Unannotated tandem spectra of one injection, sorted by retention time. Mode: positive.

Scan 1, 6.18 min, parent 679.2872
365.1364:100 337.1039:49 366.1370:25 367.1411:12 338.1109:10 661.4218:10 124.0776:9 265.1762:9 348.1647:8 646.4473:8 133.0872:7 243.2302:7 297.1057:7 145.1062:7

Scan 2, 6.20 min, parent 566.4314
557.8859:100 560.3654:59 563.3611:48 365.1419:45 558.8936:35 102.0653:31 199.1312:30 223.1664:29 248.1664:29 99.0441:28 322.6701:28 341.8021:26 380.1863:26 407.3207:26

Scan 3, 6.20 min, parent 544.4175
535.8700:100 536.3778:53 542.4258:45 536.8800:42 133.0847:40 538.3491:34 542.3267:33 217.1486:28 538.8476:28 102.0663:24 159.0708:24 131.0856:23 335.2070:23 525.3892:23

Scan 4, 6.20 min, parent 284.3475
237.2206:100 92.0567:62 265.1438:57 165.1329:52 111.0807:50 206.2040:50 125.0606:48 238.2228:48 141.0846:45 155.1410:45 172.1422:45 265.2506:45 269.2516:45 233.2220:43

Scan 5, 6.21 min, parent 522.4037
513.8605:100 516.3373:59 514.3597:41 514.8637:32 177.1109:17 520.3386:13 428.2553:13 436.7716:11 134.0867:11 315.7435:10 210.1165:9 306.7505:9 517.3387:9 406.2780:8

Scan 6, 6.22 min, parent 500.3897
491.8503:100 492.3520:46 494.3225:44 133.0852:29 492.8443:21 498.3996:21 494.8303:19 295.6891:17 177.1098:16 483.3283:16 414.7572:15 493.3482:15 289.1597:13 287.2573:13

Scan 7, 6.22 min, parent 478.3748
469.8350:100 470.3362:64 472.3130:59 470.8383:38 472.8145:29 133.0849:24 392.7466:16 395.2250:14 199.2048:13 393.2414:12 461.3286:12 177.1144:9 221.1364:9 144.0829:9

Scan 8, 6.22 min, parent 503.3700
500.3614:100 500.8615:96 492.3508:79 491.8491:74 494.3290:56 494.8250:38 501.3669:33 133.0855:28 221.1376:20 406.7693:19 492.8517:19 493.3500:19 289.1618:18 417.2471:18

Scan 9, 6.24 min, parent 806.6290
789.5544:100 790.5616:24 309.1858:21 133.0838:19 804.4620:15 791.5612:13 243.2288:12 255.2387:11 263.0627:11 113.0569:11 291.2198:11 117.0704:10 168.1097:10 253.1361:10

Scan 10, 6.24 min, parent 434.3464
425.8078:100 428.2856:66 426.3109:52 340.2081:27 133.0866:22 428.7861:20 411.1724:16 351.2012:14 348.7250:13 427.3174:13 426.8084:11 393.1627:10 232.1278:9 276.1523:9

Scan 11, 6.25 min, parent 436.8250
428.2862:100 425.8072:92 426.3080:68 435.3200:44 428.7870:43 434.3219:40 133.0841:30 340.2059:26 426.8085:24 434.8248:23 429.2898:21 254.1415:19 227.2021:17 351.2025:15

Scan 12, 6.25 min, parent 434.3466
425.8086:100 426.8076:45 426.3078:38 428.2846:38 348.7209:26 428.7872:19 340.2061:17 351.2023:17 254.1431:14 394.1631:13 349.2187:12 417.2979:12 133.0856:12 243.2289:12

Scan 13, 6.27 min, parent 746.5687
227.2008:100 729.4946:21 228.2047:14 133.0847:9 177.1131:8 730.4946:5 221.1414:5 287.2560:5 243.2328:4 265.1654:4 397.2448:4 359.2843:4 109.1024:3

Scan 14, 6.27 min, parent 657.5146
227.2014:100 243.2334:49 133.0847:42 177.1119:41 199.2049:30 287.2592:29 641.4481:24 228.2033:17 365.1357:17 265.1638:15 415.2502:14 117.0942:14 221.1405:13 255.2347:11

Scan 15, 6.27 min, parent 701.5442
227.2005:100 685.4713:22 228.2036:18 133.0833:12 177.1129:8 698.4372:7 686.4795:6 243.2331:6 287.2572:5 163.0743:4 265.1593:4 353.2131:4 697.4421:4 221.1397:4

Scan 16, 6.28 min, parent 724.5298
227.2006:100 721.5364:30 720.5442:15 177.1126:13 427.5028:12 184.0832:11 255.2351:11 221.1514:11 383.1926:11 482.8349:11 263.1082:10 344.1106:10 353.2094:10 668.4379:10

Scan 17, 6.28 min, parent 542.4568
525.3999:100 526.4034:24 371.2255:24 243.2300:16 133.0860:15 221.1378:10 287.2542:9 527.4053:9 481.3658:9 199.2076:7 283.1723:7 177.1130:5 309.1885:5 387.2419:5

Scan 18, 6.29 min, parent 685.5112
227.2000:100 228.2029:11 133.0849:7 265.1604:5 359.2791:4 177.1126:4 221.1382:3

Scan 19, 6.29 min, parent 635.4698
632.4875:100 133.0832:34 615.4709:32 633.4933:30 102.0683:21 243.1246:19 325.2572:19 352.2310:19 169.1011:18 632.3856:18 177.1089:17 249.0158:17 314.1311:17 413.3373:17

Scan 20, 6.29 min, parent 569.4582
227.2003:100 553.3928:28 228.2047:18 133.0849:15 554.3991:11 301.1373:9 243.2319:8 287.2583:7 221.1396:5 177.1125:5 359.2770:4 95.0850:3 415.2563:3

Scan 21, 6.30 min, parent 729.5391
227.2006:100 228.2035:14 177.1118:10 133.0857:9 227.1362:7 309.1831:6 397.2361:6 221.1304:6 178.1143:6 715.5229:6 404.3168:5 726.4177:5 271.2288:5 359.2818:5

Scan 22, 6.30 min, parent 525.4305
227.1998:100 177.1115:22 509.3677:22 228.2018:21 133.0854:19 371.2220:11 243.2301:10 510.3703:8 221.1379:7 155.1802:6 239.1451:4 359.2730:4 511.3759:4 236.1202:3

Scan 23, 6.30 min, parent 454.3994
437.3463:100 283.1762:33 438.3506:21 133.0863:17 199.2061:11 243.2317:11 439.3514:8 284.1776:8 177.1116:7 349.2964:6 244.2309:5 155.1812:4 239.1466:4 393.3254:4

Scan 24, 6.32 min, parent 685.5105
227.1995:100 228.2065:15 133.0895:14 222.1399:12 177.1115:8 359.2787:7 619.4101:7 255.2284:7 682.3842:7 103.0408:7 226.1343:6 683.3341:6 254.0704:6 671.5051:6

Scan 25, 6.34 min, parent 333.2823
227.1997:100 228.2047:23 149.0589:17 105.0319:11 151.0949:7 229.2128:6

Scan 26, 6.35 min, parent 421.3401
227.2007:100 228.2033:14 341.2654:12

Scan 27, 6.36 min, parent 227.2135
186.9539:100 192.1485:100 126.0425:92 170.0874:92 163.9315:88 105.0728:84 118.9667:84 181.0448:84 195.0948:84 96.9616:80 139.0467:80 148.0594:80 210.8084:80 104.0542:76

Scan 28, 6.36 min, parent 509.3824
227.1996:100 228.2038:22 327.1924:8 197.1189:7 133.0848:7 507.2906:6 328.0200:6 455.3518:6 485.1524:6 485.8126:6 507.4608:5 427.2926:5 191.1082:5 216.0260:5

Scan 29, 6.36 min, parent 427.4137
324.3260:100 325.3277:24 309.2763:9 326.3307:8 310.2813:6 267.2649:6 201.1420:6 223.1423:6 112.9554:5 133.0871:5 185.1176:5 325.3931:5 381.2098:5 393.2081:5

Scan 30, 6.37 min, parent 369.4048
324.3262:100 345.2047:53 327.2019:32 367.1411:30 191.1098:27 261.9869:27 325.3232:27 95.0875:24 201.1618:24 275.2017:22 367.3713:22 96.0885:21 293.2523:20 301.2456:20

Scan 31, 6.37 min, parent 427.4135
324.3247:100 325.3301:24 326.3267:12 253.1077:7 351.1495:7 408.3281:6 409.2928:6 114.0888:6 238.1867:6 388.1861:6 411.3145:6 407.3397:6 409.3356:6 309.2780:5

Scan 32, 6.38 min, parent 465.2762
385.2930:100 227.1984:49 228.2018:25 386.2964:16 384.2438:8 463.3008:7 441.2589:7 364.3139:6 431.2762:6 153.0923:6 155.0963:6 224.1354:6 257.2545:6 423.2231:6

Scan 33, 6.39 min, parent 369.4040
324.3250:100 227.1244:53 345.2104:44 139.0820:30 201.0632:27 319.1689:26 121.0642:23 123.1138:23 95.0836:22 153.0972:22 271.2292:22 329.1916:22 221.1541:21 235.0947:21

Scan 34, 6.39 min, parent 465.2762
385.2933:100 386.2937:33 227.2018:23 228.2008:10 465.2803:7 365.3014:6 462.2596:6 202.9791:6 229.2000:6 463.7690:6 149.0239:5 349.2039:5 367.2457:5 463.2890:5

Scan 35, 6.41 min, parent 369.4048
324.3266:100 227.1248:42 325.3322:39 107.0713:28 233.0658:25 223.1038:24 271.9102:24 106.0840:22 367.2875:22 345.2066:21 175.1075:20 238.1898:20 326.3264:20 109.1010:19

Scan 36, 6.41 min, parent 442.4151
363.3080:100 309.2779:81 195.1245:29 177.1141:24 364.3117:19 365.3177:15 354.2935:13 381.1635:13 397.2439:13 433.7447:12 285.1785:12 116.1087:11 143.0823:11 188.1215:11

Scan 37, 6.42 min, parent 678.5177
365.1334:100 337.1033:66 662.4496:58 661.4536:43 133.0848:42 379.1470:38 656.3667:38 177.1138:37 369.1713:37 380.1472:30 229.1367:28 149.1283:25 293.2285:25 338.1056:25

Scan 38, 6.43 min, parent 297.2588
279.2319:100 153.1269:68 257.2462:45 261.2207:44 161.0967:41 233.2256:27 135.1167:25 195.1366:22 280.2346:22 109.1013:22 95.0849:20 183.1343:20 243.2149:20 123.1155:19

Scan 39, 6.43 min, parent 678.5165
661.4529:100 365.1334:63 247.2023:37 267.2293:33 133.0867:28 337.1063:28 221.1375:26 309.1787:25 366.1391:25 424.8266:22 275.1820:21 617.4260:21 662.4555:21 281.0972:19

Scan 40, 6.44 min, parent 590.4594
573.3987:100 291.2313:49 574.3991:39 221.1363:27 265.9082:26 283.1141:25 281.2434:23 317.2490:22 151.0794:21 121.1005:20 126.0674:20 163.1501:19 441.3092:19 519.3674:19

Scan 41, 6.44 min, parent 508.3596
309.2789:100 428.3761:11 310.2804:11 177.1107:7 244.0843:7 227.2029:5 200.0609:5 274.1770:5 124.0708:5 107.0507:4 338.2312:4 429.3824:4 485.8144:4 383.8193:4

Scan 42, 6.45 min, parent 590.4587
573.4008:100 447.2657:45 291.2256:32 574.4042:28 133.0873:25 177.1095:23 371.2073:22 211.1321:19 448.2526:19 283.1811:17 221.1347:16 166.0906:16 572.3064:15 121.0636:15

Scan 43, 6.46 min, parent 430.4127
311.2944:100 312.2983:19 428.3756:17 107.0816:9 309.2801:8 313.3020:8 411.3186:7 415.3242:7 152.0020:6 153.0999:6 325.3409:6 384.0997:6 95.0836:6 97.0655:6

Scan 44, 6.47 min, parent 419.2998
163.0744:100 105.0334:60 227.1946:50 417.3819:50 416.3679:41 204.7675:38 293.2456:37 133.0871:35 257.9224:35 239.1481:32 175.9900:31 201.9720:31 323.0736:31 149.0215:29

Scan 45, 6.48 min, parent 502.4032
485.3475:100 359.2064:69 486.3513:40 177.1133:26 407.3347:23 291.2334:20 360.2061:20 133.0835:14 165.0913:14 487.3520:11 210.1154:10 121.0636:9 335.2553:9 361.2112:9

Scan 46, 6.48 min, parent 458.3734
315.1794:100 441.3183:46 316.1852:30 442.3246:27 165.0918:16 291.2322:15 133.0881:15 335.2626:11 209.1137:10 363.3170:9 271.1682:8 211.1264:8 260.2074:8 336.2598:8

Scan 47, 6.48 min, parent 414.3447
271.1535:100 272.1563:38 397.2946:33 398.3002:18 177.1165:17 165.0894:16 133.0858:12 209.1190:10 80.8885:9 115.9525:8 221.1424:8 323.1382:8 89.0618:8 199.0976:7

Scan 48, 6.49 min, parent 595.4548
163.0745:100 149.0609:78 341.0999:67 133.0844:55 309.2760:48 579.2214:46 221.1181:36 369.1322:35 105.0332:32 357.7789:22 587.6833:22 309.2314:21 587.0665:21 587.4110:21

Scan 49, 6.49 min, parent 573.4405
565.3994:100 133.0859:46 564.8940:41 261.1029:40 567.3710:36 282.2452:29 472.7962:28 567.9086:27 570.4188:27 571.4437:27 262.1240:26 570.4570:26 317.7038:25 571.3428:25

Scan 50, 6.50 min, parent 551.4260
542.8795:100 543.3824:70 549.3611:42 133.0866:41 102.0644:32 124.0798:28 333.1863:28 545.8674:26 545.3601:25 429.3141:22 543.8788:20 334.1960:19 177.1101:19 534.3566:19

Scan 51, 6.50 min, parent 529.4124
520.8687:100 521.3718:77 527.8707:35 523.3467:32 521.8663:28 526.4330:28 522.3845:26 527.2385:25 523.8475:21 177.1154:20 387.2512:20 133.0883:18 436.7746:18 333.1918:17

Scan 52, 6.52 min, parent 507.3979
498.8568:100 429.3186:100 499.3586:68 501.3343:50 499.8582:31 424.3658:27 501.8353:23 407.3376:18 430.3213:16 133.0832:15 414.7625:14 417.2361:11 406.2509:11 408.3398:11

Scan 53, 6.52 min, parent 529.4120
520.8694:100 521.3713:57 523.3446:44 527.4315:40 133.0865:31 526.4314:26 411.3059:22 436.7758:20 521.8698:19 497.3423:18 377.2164:14 266.1809:14 523.8537:14 423.8073:13

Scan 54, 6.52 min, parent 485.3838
476.8447:100 477.3440:62 479.3203:43 407.3372:28 477.8407:22 133.0848:21 479.8228:21 392.7510:17 177.1111:12 395.2236:11 221.1390:10 384.2360:9 483.4101:9 408.3390:7

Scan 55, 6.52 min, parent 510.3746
429.3195:100 507.3693:56 507.8682:56 498.8588:50 501.3338:34 430.3206:29 499.8568:24 499.3597:22 133.0859:17 508.3670:16 501.8330:13 508.3435:12 177.1129:10 309.2763:10

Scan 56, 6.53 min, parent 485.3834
476.8441:100 477.3457:49 479.3191:27 407.3366:17 133.0851:16 479.8247:11 478.3457:10 477.8481:10 392.7508:9 395.2271:7 482.4021:7 480.3246:7 483.8501:7 177.1105:7

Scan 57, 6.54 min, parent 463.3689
454.8301:100 455.3328:34 457.3087:33 457.8074:15 455.8318:12 133.0851:9 446.3190:8 177.1114:6 370.7356:6 371.2392:6 362.2254:6 373.2166:6 461.2900:6 243.1503:5

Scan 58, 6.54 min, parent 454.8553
446.3155:100 221.1357:91 177.1117:83 133.0858:81 265.1620:81 362.2251:74 453.3032:63 373.2151:62 227.1990:58 313.7489:57 301.2778:41 228.2050:40 447.3128:40 452.7853:40

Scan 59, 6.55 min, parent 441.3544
432.8168:100 435.2928:71 433.3167:63 435.7968:33 340.2111:16 351.2014:15 433.8185:14 133.0860:14 177.1111:10 348.7216:9 424.3008:9 351.7008:8 439.8262:7 424.8057:7

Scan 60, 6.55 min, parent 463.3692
454.8279:100 455.3300:56 457.3073:50 457.8102:27 455.8315:24 370.7350:20 461.8409:16 371.2358:16 446.8185:14 227.1998:14 177.1110:10 296.1897:10 362.2228:10 446.3122:10

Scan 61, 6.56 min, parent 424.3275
413.7811:100 221.1386:96 329.1830:69 413.2764:55 177.1113:49 340.2095:45 422.2930:41 210.1164:40 421.7918:38 243.1504:35 276.1538:34 133.0860:32 407.3329:31 164.1023:30

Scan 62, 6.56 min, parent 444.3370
435.2938:100 433.3164:91 435.7944:45 432.8148:33 133.0856:32 433.8140:32 441.3254:31 351.1989:28 340.2092:22 221.1385:18 301.2755:14 436.2948:13 257.2455:12 188.1034:11

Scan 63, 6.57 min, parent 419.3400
410.8050:100 413.2809:88 411.3010:59 133.0859:24 413.7809:22 329.1882:20 257.2498:20 221.1417:18 414.2857:15 402.7971:14 326.7121:14 411.8013:13 318.1974:13 213.2219:12

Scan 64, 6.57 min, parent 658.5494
641.4791:100 639.4171:92 642.4836:90 177.1110:75 365.1395:61 135.1124:53 593.4178:53 109.0658:51 242.1707:51 173.0929:49 227.1998:49 276.1657:49 278.2246:49 312.2171:49

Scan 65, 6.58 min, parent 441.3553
432.8197:100 433.3141:54 340.2062:46 421.3509:40 439.8229:38 333.1860:31 435.2922:30 239.1481:27 309.2819:27 433.8168:27 439.3088:23 435.3445:22 439.3378:22 259.0892:19

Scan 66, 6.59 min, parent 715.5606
133.0854:100 177.1122:92 257.2484:86 309.1894:68 301.2724:58 221.1368:54 117.0896:35 161.1201:34 397.2467:32 169.1981:31 258.2510:31 134.0891:28 267.1776:27 548.3349:27

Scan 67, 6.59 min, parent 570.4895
553.4320:100 177.1113:34 554.4348:33 227.2012:27 221.1372:24 371.2313:24 183.2150:21 175.0962:15 528.9812:13 431.1033:13 123.1183:12 133.0844:12 309.1859:11 327.1984:11

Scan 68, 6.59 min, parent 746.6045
729.5344:100 221.1425:81 547.3237:56 730.5457:54 177.1085:38 742.9301:36 505.8953:35 544.5125:35 243.1495:34 263.8505:34 315.2917:32 744.8124:32 219.2102:31 731.5522:31

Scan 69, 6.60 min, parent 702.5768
685.5089:100 686.5148:41 503.3034:30 177.1119:27 283.2594:26 227.1970:23 315.2865:23 687.5085:22 307.2629:21 700.5255:21 188.1108:21 667.4464:20 365.1371:19 368.7105:19

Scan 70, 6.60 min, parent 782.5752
778.5699:100 779.4446:79 304.8975:71 137.0544:68 328.2042:68 353.1796:68 363.2412:68 748.4385:68 208.1242:65 751.9618:65 778.4777:65 778.9854:65 339.2287:62 419.2396:62

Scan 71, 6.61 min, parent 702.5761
685.5076:100 686.5168:32 239.1553:31 278.1849:24 307.2659:23 365.1384:23 283.2581:22 647.3370:21 316.7052:20 265.1633:19 309.1827:19 315.2824:19 340.7223:19 372.2616:19

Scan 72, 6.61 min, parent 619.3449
539.4152:100 499.3598:73 501.3620:51 177.1144:49 283.2614:49 500.3684:47 221.1276:43 599.4532:43 540.4246:42 265.1033:41 455.3368:41 283.1276:38 589.3423:36 615.4955:35

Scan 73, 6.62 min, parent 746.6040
729.5359:100 730.5380:67 547.3162:27 274.1706:24 309.2055:24 729.4474:24 221.1380:23 503.3048:23 173.0302:22 209.1436:22 481.3071:22 465.2825:21 326.9663:20 125.1317:19

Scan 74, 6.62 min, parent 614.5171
597.4580:100 598.4570:46 133.0876:24 599.4658:22 415.2552:20 265.1662:19 177.1105:17 271.2632:17 249.2009:16 289.2369:15 117.0920:14 307.2664:14 173.1517:13 553.4235:13

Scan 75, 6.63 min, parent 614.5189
597.4569:100 415.2578:50 133.0843:43 173.1517:39 598.4631:30 307.2630:29 271.2584:21 221.1398:21 315.2903:21 231.1954:18 265.1582:18 599.4608:17 177.1126:17 416.2581:17

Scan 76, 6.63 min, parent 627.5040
133.0844:100 177.1113:98 257.2465:76 241.2137:46 301.2726:46 337.1067:46 459.2736:42 611.4353:37 265.1643:33 169.1941:29 625.3726:28 221.1392:25 578.3715:24 598.3535:23

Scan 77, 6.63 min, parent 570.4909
553.4321:100 554.4360:34 177.1121:26 315.2831:21 371.2226:19 133.0859:16 227.1998:12 271.2661:12 555.4451:12 127.0762:9 546.4995:9 265.1673:9 127.1524:8 240.1545:8

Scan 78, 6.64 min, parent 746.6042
729.5342:100 239.1481:30 730.5498:30 329.8629:22 605.4329:21 135.1154:21 147.0669:21 405.7611:21 188.1025:20 243.1493:20 359.2468:20 645.6483:20 744.5063:20 221.1341:19

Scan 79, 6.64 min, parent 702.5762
605.4221:100 685.5084:66 606.4307:63 127.1121:26 587.4052:24 607.4311:19 686.5111:14 251.1410:14 365.1362:14 353.2466:13 251.0686:12 133.0855:11 275.2018:11 604.8879:11

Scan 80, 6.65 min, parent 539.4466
133.0855:100 257.2478:38 177.1118:38 371.2295:36 301.2718:32 221.1387:30 265.1643:27 213.2213:26 327.2057:23 309.1879:19 169.1940:17 436.7770:14 258.2526:13 528.8708:12

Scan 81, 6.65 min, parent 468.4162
451.3633:100 283.1747:33 452.3654:32 133.0855:25 257.2480:22 177.1125:19 221.1371:14 284.1769:8 169.1947:7 345.2989:7 265.1637:6 301.2752:6 453.3674:6 462.3406:6

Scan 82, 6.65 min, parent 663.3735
660.5210:100 543.3890:94 133.0870:71 583.4420:62 544.3911:53 659.5176:53 584.4484:43 519.3264:37 287.1493:35 188.1133:33 193.0714:33 221.1317:33 642.5017:33 481.2805:32

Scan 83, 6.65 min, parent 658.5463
641.4816:100 133.0856:47 177.1142:31 643.4838:28 265.1647:24 642.4836:24 459.2790:18 221.1422:17 656.3901:17 309.2810:16 460.2842:16 276.1061:15 263.1531:15 408.2798:15

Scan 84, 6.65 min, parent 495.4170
327.2039:100 133.0863:82 301.2728:73 492.3665:69 483.8479:58 492.8676:55 257.2511:43 265.1608:40 493.3914:39 328.2065:38 395.2251:38 484.3537:36 188.1024:34 493.3658:34

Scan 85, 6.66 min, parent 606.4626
177.1143:100 181.0850:100 283.2672:89 169.0726:83 336.8795:83 604.4460:80 157.0834:77 307.2589:74 317.1828:71 291.1995:69 360.7065:69 217.1601:66 251.0842:66 268.8274:66

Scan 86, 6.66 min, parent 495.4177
133.0860:100 177.1115:69 327.2007:58 257.2475:31 134.0916:28 117.0900:26 241.2160:24 221.1388:23 213.2221:21 395.2246:21 328.2081:18 239.1441:17 301.2726:15 169.1969:14

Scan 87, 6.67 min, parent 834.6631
817.5929:100 818.5948:68 737.4988:52 117.0914:46 133.0859:44 227.2117:44 265.1717:36 275.1984:30 212.1356:28 533.1223:28 293.2183:26 315.2966:26 764.0139:26 397.2478:25

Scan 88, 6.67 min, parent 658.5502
641.4783:100 642.4836:44 133.0838:36 265.1646:33 221.1357:29 459.2801:21 309.2800:20 223.1513:18 241.0766:17 365.1252:15 386.9023:15 441.2772:15 215.0908:14 428.2345:14

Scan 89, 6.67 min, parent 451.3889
442.3030:100 442.8040:97 283.1761:80 440.3252:64 133.0851:56 440.8241:56 177.1141:54 301.2731:53 351.1999:53 265.1693:46 257.2469:41 348.7209:38 362.2199:37 284.1801:36

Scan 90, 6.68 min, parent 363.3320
133.0857:100 195.1213:88 177.1136:34 169.1966:22 163.0760:21 196.1260:21 151.0947:15 275.2577:14 257.2522:13 111.1183:11 276.1391:10 305.8838:10 113.1303:9 181.1010:9

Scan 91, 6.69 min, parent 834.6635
737.5010:100 817.5816:48 738.5082:46 499.3462:42 283.2601:40 133.0856:39 719.4888:31 309.1934:25 413.1955:23 734.5459:22 818.5868:20 233.0646:20 124.0818:18 131.0717:18

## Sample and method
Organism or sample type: Homo sapiens
Mass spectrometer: maXis
Preparation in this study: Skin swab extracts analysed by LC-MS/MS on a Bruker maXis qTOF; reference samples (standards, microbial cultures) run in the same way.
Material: skin swab
Title: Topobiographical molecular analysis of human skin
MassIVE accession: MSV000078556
